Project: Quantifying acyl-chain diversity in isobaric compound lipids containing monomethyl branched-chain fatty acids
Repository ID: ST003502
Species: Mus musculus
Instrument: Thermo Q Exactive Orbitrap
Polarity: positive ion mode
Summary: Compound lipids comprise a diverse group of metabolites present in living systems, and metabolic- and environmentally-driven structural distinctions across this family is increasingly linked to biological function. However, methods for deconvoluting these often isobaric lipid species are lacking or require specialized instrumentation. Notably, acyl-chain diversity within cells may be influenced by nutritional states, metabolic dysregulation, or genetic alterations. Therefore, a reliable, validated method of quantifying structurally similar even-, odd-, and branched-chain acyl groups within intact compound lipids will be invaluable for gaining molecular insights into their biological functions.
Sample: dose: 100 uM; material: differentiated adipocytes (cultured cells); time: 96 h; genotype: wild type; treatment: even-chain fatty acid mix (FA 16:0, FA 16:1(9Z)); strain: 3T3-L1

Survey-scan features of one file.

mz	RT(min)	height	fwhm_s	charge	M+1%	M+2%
559.517	20.58	3.8e6	8	1	35	-
353.268	20.58	6.3e5	7	1	22	-
1096.045	20.58	5.9e5	6	1	76	32
751.561	20.58	4.3e5	19	-	-	-
708.613	20.58	4.2e5	9	1	46	-
652.551	20.60	3.1e6	8	1	43	11
629.474	20.60	1.8e6	7	1	41	9
658.539	20.60	1.4e6	6	1	49	13
742.569	20.60	1.0e6	13	-	-	-
680.582	20.60	8.5e5	8	1	44	17
666.566	20.60	8.4e5	9	1	38	14
595.588	20.60	6.2e5	8	-	-	-
663.495	20.60	5.8e5	4	1	45	-
694.597	20.60	4.8e5	7	1	39	-
603.460	20.60	3.7e5	9	1	36	-
645.448	20.60	3.6e5	9	1	57	-
638.536	20.60	3.3e5	9	1	38	-
534.524	20.61	1.5e6	6	1	39	-
552.534	20.61	9.0e5	6	1	41	-
574.516	20.61	3.3e5	6	1	42	-
794.569	20.63	2.1e6	6	1	47	-
706.537	20.63	7.6e5	6	1	44	-
715.547	20.63	7.0e5	10	1	45	-
1263.830	20.63	6.5e5	7	1	96	32
532.439	20.64	9.0e5	9	1	31	-
758.565	20.64	9.0e5	15	1	52	-
732.588	20.64	8.4e5	8	1	56	-
792.670	20.64	7.0e5	10	1	59	23
560.471	20.64	6.1e5	9	-	-	-
634.540	20.64	4.8e5	7	-	-	-
803.543	20.64	4.7e5	16	-	-	-
1285.812	20.64	4.6e5	6	1	84	-
860.613	20.64	4.1e5	6	1	57	-
537.395	20.64	4.0e5	8	1	44	-
710.592	20.66	2.2e6	10	1	47	13
796.621	20.66	2.0e6	8	1	46	-
568.566	20.66	1.5e6	7	1	37	-
515.412	20.66	1.4e6	10	1	34	-
735.660	20.66	7.1e5	9	1	44	-
771.638	20.66	6.8e5	8	-	-	-
792.551	20.66	4.4e5	9	1	53	-
820.702	20.66	3.6e5	9	1	56	-
834.598	20.67	3.9e6	6	1	50	-
754.535	20.67	1.9e6	6	1	49	-
591.534	20.67	8.9e5	7	1	38	9
741.563	20.69	2.0e6	10	-	-	-
764.639	20.69	1.7e6	10	1	52	25
465.357	20.69	1.6e6	10	1	34	-
782.605	20.69	6.4e5	7	1	41	-
778.655	20.69	5.2e5	10	1	58	-
547.472	20.69	3.8e5	11	-	-	-
770.569	20.70	3.9e6	10	1	51	-
437.345	20.70	2.9e6	106	1	16	-
676.527	20.70	1.1e6	6	1	41	-
806.686	20.70	5.7e5	9	1	50	16
742.617	20.70	3.2e5	9	1	50	-
1434.091	20.70	3.2e5	4	1	94	53
724.525	20.71	1.9e6	6	1	49	-
740.558	20.71	1.6e6	9	-	-	-
750.539	20.71	7.7e5	6	1	47	-
803.662	20.71	3.3e5	8	1	47	-
650.535	20.73	1.3e6	7	1	55	-
561.524	20.73	4.4e5	9	1	32	-
760.621	20.73	3.8e5	8	1	74	-
782.569	20.74	9.5e5	7	1	50	-
734.604	20.74	7.5e5	8	1	50	-
1454.094	20.74	4.3e5	4	1	67	-
1237.814	20.74	4.1e5	7	1	63	32
774.542	20.76	1.8e6	5	1	48	-
784.583	20.77	2.6e6	8	1	47	-
800.556	20.77	5.0e5	7	1	47	-
1369.384	20.77	4.9e5	6	1	125	99
1368.382	20.77	3.3e5	6	-	-	-
751.562	20.79	3.2e5	42	-	-	-
1550.211	20.80	1.9e6	5	1	107	48
1540.166	20.80	1.1e6	6	1	82	56
1562.146	20.80	4.0e5	5	1	98	65
846.666	20.80	3.4e5	8	1	54	-
714.585	20.80	3.2e5	8	-	-	-
826.571	20.82	1.7e6	7	1	49	20
1598.207	20.82	1.0e6	4	1	85	44
732.589	20.82	8.5e5	6	1	37	-
523.472	20.82	8.4e5	8	1	39	-
705.559	20.82	7.9e5	10	1	29	-
811.097	20.82	6.1e5	6	-	-	-
1490.152	20.82	5.2e5	5	1	108	77
864.648	20.82	4.6e5	7	1	45	-
1204.403	20.82	4.2e5	4	2	154	-
731.578	20.82	3.4e5	6	-	-	-
784.621	20.82	3.3e5	10	-	-	-
634.539	20.83	1.5e6	7	1	45	-
826.630	20.83	1.1e6	7	1	44	18
758.605	20.83	8.6e5	9	-	-	-
822.633	20.83	8.4e5	5	1	42	-
285.242	20.83	5.1e5	7	-	-	-
807.633	20.83	5.0e5	7	-	-	-
878.587	20.83	3.4e5	9	1	45	-
796.583	20.84	3.8e6	7	1	48	14
558.509	20.84	7.0e5	6	1	36	-
563.464	20.84	5.3e5	8	1	34	-
660.555	20.86	2.1e6	7	1	38	15
728.603	20.86	6.0e5	5	1	45	-
688.551	20.86	3.7e5	6	-	-	-
339.289	20.87	3.1e6	6	1	25	4
567.497	20.87	2.4e6	5	1	34	8
605.454	20.87	1.5e6	6	1	41	-
593.513	20.87	1.2e6	6	1	52	-
638.569	20.87	9.0e5	6	1	42	-
1558.179	20.87	8.6e5	5	1	104	59
766.575	20.87	8.5e5	9	1	49	-
1155.969	20.87	6.2e5	4	1	78	-
754.618	20.87	6.0e5	12	1	48	-
640.586	20.87	4.9e5	6	1	34	-
665.510	20.87	4.7e5	6	1	33	-
696.577	20.87	3.9e5	9	1	56	-
666.601	20.87	3.3e5	5	-	-	-
1580.156	20.87	3.2e5	4	1	91	66
631.469	20.89	8.2e5	6	1	40	-
629.550	20.89	6.6e5	6	1	52	-
698.255	20.89	5.3e5	5	3	87	-
699.254	20.89	4.1e5	6	1	66	-
1181.988	20.89	3.6e5	5	1	74	-
676.551	20.89	3.6e5	17	-	-	-
792.551	20.90	2.0e6	8	1	49	13
816.638	20.90	1.4e6	15	-	-	-
524.540	20.90	6.4e5	5	1	36	-
726.566	20.90	4.5e5	5	1	55	-
838.631	20.90	4.1e5	5	-	-	-
822.659	20.92	2.0e6	6	1	51	36
781.621	20.92	1.5e6	7	1	41	10
836.614	20.92	7.9e5	6	1	46	-
679.430	20.92	3.5e5	8	1	59	-
979.756	20.92	3.3e5	9	1	73	-
740.558	20.93	2.9e6	7	1	47	-
734.605	20.93	8.9e5	6	1	51	-
586.504	20.93	8.5e5	8	1	40	-
422.326	20.93	4.9e5	177	-	-	-
547.471	20.93	4.5e5	7	1	48	-
580.602	20.93	4.4e5	6	1	48	-
833.650	20.94	3.7e6	7	1	53	17
776.616	20.94	2.8e6	10	1	49	-
694.598	20.94	2.0e6	7	1	53	18
680.582	20.94	2.0e6	7	1	44	22
367.284	20.94	1.5e6	6	1	22	-
708.613	20.94	1.3e6	6	1	51	11
659.464	20.94	1.2e6	6	1	45	15
722.629	20.94	1.0e6	7	1	54	-
798.636	20.94	8.3e5	8	1	47	-
844.640	20.94	7.0e5	6	1	41	-
762.540	20.94	4.6e5	4	-	-	-
633.449	20.94	3.5e5	8	-	-	-
634.452	20.94	3.4e5	194	-	-	-
617.475	20.96	1.6e6	8	1	38	8
766.618	20.96	1.1e6	8	1	50	28
759.575	20.96	5.0e5	12	-	-	-
652.671	20.99	1.1e6	8	1	35	8
551.551	21.00	1.8e6	7	1	35	9
720.553	21.00	1.2e6	6	1	47	-
638.655	21.00	1.1e6	8	-	-	-
641.512	21.00	3.3e5	15	1	60	-
566.551	21.02	2.7e6	6	1	42	7
724.608	21.02	2.4e6	12	1	47	17
588.532	21.02	9.6e5	6	1	44	-
778.574	21.02	5.3e5	6	1	54	-
782.652	21.02	4.5e5	6	1	53	-
841.650	21.02	4.0e5	7	-	-	-
768.551	21.03	3.7e6	9	1	47	-
450.357	21.03	3.3e6	200	1	30	-
750.624	21.03	1.4e6	9	1	56	-
605.550	21.03	1.2e6	7	1	51	14
636.556	21.03	7.6e5	9	1	41	-
752.639	21.03	7.3e5	12	1	55	20
784.585	21.03	7.1e5	8	-	-	-
435.321	21.03	6.7e5	24	-	-	-
790.530	21.03	5.4e5	10	1	47	-
465.358	21.03	5.0e5	10	1	30	-
710.592	21.03	4.5e5	10	-	-	-
778.655	21.03	3.8e5	13	1	61	-
847.689	21.03	3.3e5	9	1	65	-
807.635	21.05	2.1e6	8	1	49	11
796.621	21.05	9.3e5	5	1	51	-
1492.133	21.05	5.9e5	6	1	92	44
780.667	21.05	3.3e5	15	-	-	-
780.590	21.06	2.0e6	8	1	53	-
776.557	21.07	8.8e5	9	1	54	-
612.592	21.09	3.2e6	7	1	41	9
778.617	21.09	2.5e6	7	1	47	11
756.634	21.09	1.8e6	6	1	45	14
692.583	21.09	3.5e5	9	-	-	-
716.559	21.10	1.7e6	8	1	48	-
664.551	21.10	1.6e6	8	1	43	-
738.541	21.10	3.4e5	7	1	54	-
830.648	21.12	1.2e6	6	1	48	16
808.666	21.12	5.6e5	8	1	53	-
790.656	21.12	3.4e5	7	-	-	-
665.511	21.13	4.0e5	6	1	41	-
429.240	21.15	1.0e6	64	1	32	6
803.543	21.15	7.1e5	18	1	56	19
660.556	21.15	6.8e5	6	1	48	-
574.556	21.15	6.0e5	5	1	43	-
